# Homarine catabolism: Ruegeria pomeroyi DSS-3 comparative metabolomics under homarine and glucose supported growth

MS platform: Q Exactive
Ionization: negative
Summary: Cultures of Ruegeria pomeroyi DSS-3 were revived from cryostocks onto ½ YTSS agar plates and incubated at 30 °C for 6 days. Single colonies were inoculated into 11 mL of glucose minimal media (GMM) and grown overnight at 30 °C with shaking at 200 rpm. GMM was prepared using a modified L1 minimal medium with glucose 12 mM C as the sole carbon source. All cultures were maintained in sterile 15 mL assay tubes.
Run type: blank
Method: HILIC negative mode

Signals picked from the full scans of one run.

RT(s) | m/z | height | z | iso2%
995 | 294.904 | 3.8e4 | - | -
995 | 72.008 | 3.6e4 | - | -
996 | 100.003 | 3.5e4 | - | -
998 | 204.913 | 6.5e4 | - | -
1001 | 204.088 | 3.0e4 | - | -
1002 | 105.935 | 3.3e4 | - | -
1002 | 61.008 | 3.0e4 | - | -
1003 | 61.017 | 9.5e4 | - | -
1003 | 203.093 | 4.0e4 | - | -
1005 | 214.080 | 7.1e4 | - | -
1006 | 66.008 | 1.2e5 | - | -
1006 | 61.004 | 3.9e4 | - | -
1006 | 205.073 | 3.9e4 | - | -
1006 | 162.078 | 3.4e4 | - | -
1006 | 112.039 | 3.2e4 | - | -
1006 | 179.057 | 3.0e4 | - | -
1007 | 122.035 | 2.3e5 | - | -
1007 | 133.051 | 1.6e5 | - | -
1007 | 74.992 | 1.0e5 | - | -
1007 | 184.062 | 4.8e4 | - | -
1007 | 246.930 | 4.3e4 | - | -
1007 | 191.093 | 4.2e4 | - | -
1007 | 94.003 | 4.0e4 | - | -
1007 | 61.026 | 3.9e4 | - | -
1007 | 115.014 | 3.8e4 | - | -
1007 | 115.050 | 3.7e4 | - | -
1007 | 151.062 | 3.4e4 | - | -
1007 | 85.039 | 3.0e4 | - | -
1008 | 262.907 | 7.0e4 | - | -
1008 | 310.877 | 4.1e4 | - | -
1008 | 99.055 | 3.8e4 | - | -
1008 | 101.034 | 3.7e4 | - | -
1009 | 166.956 | 9.0e4 | - | -
1010 | 188.939 | 9.2e4 | - | -
1010 | 61.026 | 3.6e4 | - | -
1011 | 121.043 | 3.0e4 | - | -
1013 | 178.061 | 3.8e4 | - | -
1014 | 222.914 | 1.2e5 | - | -
1014 | 228.931 | 9.3e4 | - | -
1016 | 135.030 | 3.4e4 | - | -
1017 | 96.976 | 2.2e5 | - | -
1017 | 124.050 | 1.1e5 | - | -
1017 | 180.957 | 6.8e4 | - | -
1017 | 200.094 | 5.2e4 | - | -
1017 | 225.089 | 4.3e4 | - | -
1017 | 156.056 | 4.1e4 | - | -
1017 | 80.916 | 3.9e4 | - | -
1017 | 204.089 | 3.9e4 | - | -
1017 | 205.073 | 3.3e4 | - | -
1018 | 122.035 | 1.8e5 | - | -
1018 | 162.959 | 1.4e5 | - | -
1018 | 193.072 | 3.8e4 | - | -
1018 | 100.003 | 3.7e4 | - | -
1019 | 98.966 | 3.8e4 | - | -
1019 | 118.950 | 3.1e4 | - | -
1019 | 85.039 | 3.0e4 | - | -
1020 | 140.964 | 5.1e4 | - | -
1022 | 61.004 | 4.1e4 | - | -
1022 | 221.154 | 3.3e4 | - | -
1022 | 158.071 | 3.0e4 | - | -
1023 | 61.018 | 6.8e4 | - | -
1024 | 72.008 | 4.5e4 | - | -
1024 | 148.961 | 3.0e4 | - | -
1025 | 61.017 | 1.3e5 | - | -
1025 | 154.061 | 4.1e4 | - | -
1025 | 92.032 | 3.9e4 | - | -
1025 | 183.067 | 3.5e4 | - | -
1025 | 174.078 | 3.5e4 | - | -
1025 | 137.046 | 3.3e4 | - | -
1026 | 152.034 | 5.0e4 | - | -
1028 | 96.976 | 2.1e5 | - | -
1028 | 246.930 | 3.9e4 | - | -
1028 | 177.041 | 3.3e4 | - | -
1028 | 112.039 | 3.1e4 | - | -
1028 | 220.936 | 3.0e4 | - | -
1029 | 116.927 | 2.7e5 | - | -
1029 | 196.975 | 5.6e4 | - | -
1029 | 244.905 | 4.0e4 | - | -
1034 | 238.889 | 4.0e4 | - | -
1035 | 94.003 | 5.1e4 | - | -
1037 | 101.034 | 5.1e4 | - | -
1037 | 188.057 | 4.8e4 | - | -
1037 | 104.024 | 3.9e4 | - | -
1037 | 146.024 | 3.5e4 | - | -
1037 | 228.069 | 2.9e4 | - | -
1038 | 124.050 | 1.7e5 | - | -
1038 | 198.078 | 7.5e4 | - | -
1038 | 98.035 | 6.3e4 | - | -
1038 | 191.057 | 6.2e4 | - | -
1038 | 72.992 | 5.2e4 | - | -
1038 | 204.089 | 5.0e4 | - | -
1038 | 179.057 | 4.8e4 | - | -
1038 | 137.046 | 4.2e4 | - | -
1038 | 174.078 | 3.8e4 | - | -
1038 | 126.030 | 3.5e4 | - | -
1038 | 149.054 | 3.3e4 | - | -
1038 | 158.072 | 3.0e4 | - | -
1038 | 132.019 | 3.0e4 | - | -
1039 | 202.073 | 8.2e4 | - | -
1039 | 173.046 | 7.5e4 | - | -
1039 | 205.072 | 4.7e4 | - | -
1039 | 213.089 | 4.4e4 | - | -
1039 | 146.054 | 3.6e4 | - | -
1039 | 115.014 | 3.4e4 | - | -
1039 | 192.910 | 3.2e4 | - | -
1040 | 183.067 | 4.0e4 | - | -
1041 | 84.027 | 4.5e4 | - | -
1042 | 115.029 | 3.1e4 | - | -
1043 | 276.931 | 3.2e4 | - | -
1043 | 61.026 | 2.9e4 | - | -
1044 | 129.055 | 3.3e4 | - | -
1045 | 138.940 | 2.9e4 | - | -
1046 | 142.040 | 4.1e4 | - | -
1046 | 227.330 | 3.7e4 | - | -
1046 | 217.072 | 3.3e4 | - | -
1048 | 158.943 | 3.2e4 | - | -
1050 | 243.100 | 3.7e4 | - | -
1050 | 280.904 | 3.2e4 | - | -
1051 | 187.062 | 8.3e4 | - | -
1051 | 72.008 | 5.4e4 | - | -
1051 | 272.883 | 4.2e4 | - | -
1051 | 162.030 | 3.3e4 | - | -
1051 | 117.045 | 3.1e4 | - | -
1052 | 120.055 | 3.3e5 | - | -
1052 | 130.040 | 3.0e5 | - | -
1052 | 66.008 | 2.2e5 | - | -
1052 | 110.035 | 1.9e5 | - | -
1052 | 90.008 | 1.6e5 | - | -
1052 | 61.016 | 1.6e5 | - | -
1052 | 173.046 | 1.3e5 | - | -
1052 | 160.051 | 1.2e5 | - | -
1052 | 161.046 | 1.1e5 | - | -
1052 | 144.056 | 1.1e5 | - | -
1052 | 133.040 | 1.1e5 | - | -
1052 | 146.035 | 9.2e4 | - | -
1052 | 228.088 | 7.6e4 | - | -
1052 | 61.017 | 7.4e4 | - | -
1052 | 178.061 | 7.1e4 | - | -
1052 | 165.077 | 6.4e4 | - | -
1052 | 161.082 | 5.9e4 | - | -
1052 | 135.030 | 5.9e4 | - | -
1052 | 204.089 | 5.8e4 | - | -
1052 | 135.067 | 5.6e4 | - | -
1052 | 151.050 | 5.4e4 | - | -
1052 | 76.987 | 4.8e4 | - | -
1052 | 162.078 | 4.6e4 | - | -
1052 | 225.004 | 3.9e4 | - | -
1052 | 95.060 | 3.9e4 | - | -
1052 | 232.083 | 3.6e4 | - | -
1052 | 158.072 | 3.4e4 | - | -
1053 | 99.019 | 1.3e5 | - | -
1053 | 151.062 | 4.0e4 | - | -
1053 | 203.057 | 3.6e4 | - | -
1053 | 180.077 | 3.1e4 | - | -
1054 | 61.026 | 3.8e4 | - | -
1054 | 256.890 | 3.3e4 | - | -
1054 | 121.043 | 3.0e4 | - | -
1055 | 310.902 | 3.1e4 | - | -
1056 | 214.080 | 9.5e4 | - | -
1056 | 107.037 | 3.8e4 | - | -
1056 | 98.965 | 3.2e4 | - | -
1060 | 61.037 | 3.5e4 | - | -
1062 | 246.930 | 3.9e4 | - | -
1062 | 61.004 | 3.6e4 | - | -
1063 | 196.935 | 4.5e4 | - | -
1063 | 103.039 | 3.2e4 | - | -
1065 | 61.017 | 1.1e5 | - | -
1066 | 61.026 | 4.0e4 | - | -
1066 | 71.012 | 2.9e4 | - | -
1068 | 213.089 | 4.3e4 | - | -
1068 | 204.088 | 4.2e4 | - | -
1069 | 192.910 | 3.8e4 | - | -
1069 | 72.992 | 3.0e4 | - | -
1070 | 152.917 | 3.0e4 | - | -
1073 | 68.994 | 5.1e4 | - | -
1073 | 61.026 | 3.1e4 | - | -
1074 | 120.056 | 3.4e5 | - | -
1074 | 122.035 | 3.3e5 | - | -
1074 | 131.035 | 2.8e5 | - | -
1074 | 159.067 | 2.5e5 | - | -
1074 | 110.035 | 2.3e5 | - | -
1074 | 162.066 | 2.0e5 | - | -
1074 | 138.066 | 1.7e5 | - | -
1074 | 108.019 | 1.5e5 | - | -
1074 | 173.082 | 1.2e5 | - | -
1074 | 93.008 | 1.2e5 | - | -
1074 | 160.051 | 1.0e5 | - | -
1074 | 161.046 | 9.6e4 | - | -
1074 | 84.019 | 9.1e4 | - | -
1074 | 119.024 | 9.0e4 | - | -
1074 | 216.089 | 8.0e4 | - | -
1074 | 140.045 | 7.9e4 | - | -
1074 | 108.055 | 7.0e4 | - | -
1074 | 123.019 | 6.9e4 | - | -
1074 | 178.061 | 6.7e4 | - | -
1074 | 160.062 | 6.2e4 | - | -
1074 | 161.082 | 5.9e4 | - | -
1074 | 174.066 | 5.3e4 | - | -
1074 | 177.041 | 4.6e4 | - | -
1074 | 230.104 | 4.5e4 | - | -
